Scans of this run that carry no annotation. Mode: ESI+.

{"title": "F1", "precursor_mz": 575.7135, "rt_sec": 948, "m_z": [176.884, 250.978, 265.205, 295.170, 297.240, 313.147, 326.332, 359.147, 398.222, 434.365, 447.343, 455.210, 457.090, 461.239, 463.205, 486.287, 515.481, 517.358, 533.257, 534.185, 557.227, 559.355], "rel_int": [28, 25, 26, 100, 38, 28, 32, 25, 28, 51, 57, 26, 25, 30, 36, 33, 33, 26, 32, 26, 48, 26]}

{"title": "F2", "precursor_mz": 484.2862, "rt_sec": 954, "m_z": [142.116, 156.147, 174.116, 175.121, 205.054, 283.080, 284.121, 311.304, 312.281, 315.168, 344.350, 355.161, 356.198, 357.251, 364.339, 384.353, 385.297, 465.117, 466.304, 467.289, 468.218, 482.513], "rel_int": [47, 5, 100, 7, 6, 12, 4, 46, 14, 5, 8, 19, 45, 8, 5, 33, 10, 10, 8, 8, 5, 4]}

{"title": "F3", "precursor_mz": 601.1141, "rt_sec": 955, "m_z": [176.984, 271.058, 319.218, 320.199, 331.204, 343.235, 349.217, 415.086, 415.300, 448.336, 449.272, 459.353, 476.866, 503.165, 525.425, 546.428, 561.301, 563.380, 582.364, 583.241, 599.265, 599.515], "rel_int": [2, 2, 4, 3, 2, 2, 9, 4, 3, 2, 2, 2, 2, 3, 2, 2, 10, 4, 2, 3, 100, 38]}

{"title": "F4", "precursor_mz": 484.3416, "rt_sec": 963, "m_z": [141.979, 174.042, 202.076, 207.084, 240.959, 244.210, 252.960, 256.145, 258.844, 284.223, 311.284, 329.053, 335.084, 356.199, 372.272, 374.178, 384.255, 385.275, 397.897, 465.838, 466.235, 467.176], "rel_int": [32, 26, 38, 24, 31, 37, 53, 30, 42, 46, 100, 24, 23, 33, 40, 27, 73, 28, 32, 23, 44, 92]}

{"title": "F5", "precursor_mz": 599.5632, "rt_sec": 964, "m_z": [177.027, 257.122, 314.210, 319.033, 320.272, 327.113, 371.173, 395.022, 397.304, 415.283, 423.065, 429.994, 502.240, 511.222, 537.272, 553.049, 555.039, 556.135, 564.681, 569.314, 581.317, 583.086], "rel_int": [32, 32, 37, 31, 35, 49, 100, 30, 40, 75, 36, 31, 32, 32, 37, 77, 33, 38, 85, 67, 77, 39]}

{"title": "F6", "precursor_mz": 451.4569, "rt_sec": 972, "m_z": [130.073, 142.073, 157.103, 172.072, 200.038, 201.055, 202.018, 226.053, 312.267, 407.251, 435.255], "rel_int": [2, 1, 2, 11, 100, 11, 3, 1, 1, 2, 2]}

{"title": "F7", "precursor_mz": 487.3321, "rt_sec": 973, "m_z": [157.053, 193.053, 238.053, 245.115, 256.188, 260.960, 264.101, 287.070, 290.053, 305.092, 316.070, 361.184, 364.209, 409.272, 441.233, 445.204, 446.204, 447.241, 466.709, 469.280, 470.210, 471.278], "rel_int": [3, 5, 3, 4, 3, 3, 5, 5, 4, 17, 4, 4, 2, 3, 8, 100, 12, 9, 5, 5, 3, 5]}

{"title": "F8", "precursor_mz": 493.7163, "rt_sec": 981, "m_z": [269.095, 270.114, 381.248, 382.241, 383.217], "rel_int": [15, 1, 100, 21, 2]}

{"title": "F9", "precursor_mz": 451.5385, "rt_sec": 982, "m_z": [149.084, 171.968, 173.053, 200.066, 210.116, 239.066, 247.303, 250.241, 284.221, 312.365, 313.299, 352.243, 390.397, 395.022, 405.348, 407.032, 407.279, 410.391, 422.490, 432.227, 435.199, 435.448], "rel_int": [13, 13, 13, 100, 10, 22, 12, 10, 9, 34, 25, 16, 16, 18, 12, 25, 15, 23, 10, 10, 43, 25]}

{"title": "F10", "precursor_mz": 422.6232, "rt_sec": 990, "m_z": [119.048, 120.097, 134.117, 135.096, 148.092, 162.086, 195.106, 239.139, 275.268, 296.184, 297.167, 321.073, 322.175, 336.250, 337.225, 338.271, 350.267, 351.163, 377.253, 378.304, 404.291, 407.139], "rel_int": [3, 3, 68, 6, 15, 4, 14, 7, 4, 18, 3, 4, 13, 100, 54, 8, 9, 5, 8, 5, 4, 3]}

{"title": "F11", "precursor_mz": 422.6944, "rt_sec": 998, "m_z": [134.110, 135.116, 148.110, 149.165, 162.050, 170.098, 195.110, 210.062, 252.179, 296.253, 297.228, 322.272, 323.280, 336.252, 337.235, 338.257, 350.219, 351.251, 365.285, 377.107, 393.193], "rel_int": [41, 4, 11, 2, 1, 1, 3, 1, 1, 7, 3, 11, 1, 100, 37, 6, 8, 6, 2, 1, 1]}

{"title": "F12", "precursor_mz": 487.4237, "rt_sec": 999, "m_z": [201.022, 261.085, 274.115, 287.125, 305.113, 315.162, 331.089, 335.053, 353.210, 395.084, 401.178, 431.178, 433.240, 441.307, 443.209, 445.226, 446.231, 468.209, 469.268, 470.522, 471.054, 471.444], "rel_int": [3, 3, 3, 3, 16, 9, 4, 3, 3, 4, 3, 4, 3, 8, 4, 100, 21, 3, 6, 4, 4, 9]}

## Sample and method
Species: Fungi
Instrument: amaZon X
Study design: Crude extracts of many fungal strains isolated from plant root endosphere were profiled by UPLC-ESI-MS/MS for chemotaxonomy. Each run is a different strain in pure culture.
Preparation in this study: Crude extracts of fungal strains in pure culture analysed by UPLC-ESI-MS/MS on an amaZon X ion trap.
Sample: setting: root endosphere isolate; material: crude extract of pure fungal culture; method: UPLC-ESI-MS/MS, amaZon X
Dataset: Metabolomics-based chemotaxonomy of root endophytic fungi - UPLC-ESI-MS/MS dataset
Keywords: Endophytes, Fungi
Accession: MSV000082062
